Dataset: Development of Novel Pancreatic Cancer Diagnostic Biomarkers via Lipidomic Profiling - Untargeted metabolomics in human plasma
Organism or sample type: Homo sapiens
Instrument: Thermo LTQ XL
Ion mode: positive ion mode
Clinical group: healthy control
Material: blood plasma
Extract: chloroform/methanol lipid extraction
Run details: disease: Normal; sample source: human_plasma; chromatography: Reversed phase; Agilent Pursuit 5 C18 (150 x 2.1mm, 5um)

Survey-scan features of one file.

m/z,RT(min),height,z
152.946,17.73,5.7e5,-
205.074,17.81,1.9e7,1
145.016,17.81,1.4e7,-
189.096,17.81,1.1e7,1
191.022,17.81,2.9e6,-
129.039,17.81,2.1e6,-
161.065,17.81,1.8e6,-
274.974,17.81,1.6e6,-
258.997,17.81,9.9e5,-
163.027,17.81,9.6e5,-
152.946,17.90,4.5e5,-
121.122,17.96,3.0e7,-
155.103,18.04,3.9e5,-
121.121,18.21,3.0e7,-
121.121,18.44,3.6e7,-
155.103,18.56,3.9e5,-
121.121,18.66,3.3e7,-
171.098,18.66,3.2e5,-
155.104,18.90,3.9e5,-
121.121,19.09,3.1e7,-
185.116,19.31,3.5e5,-
171.098,19.34,3.7e5,-
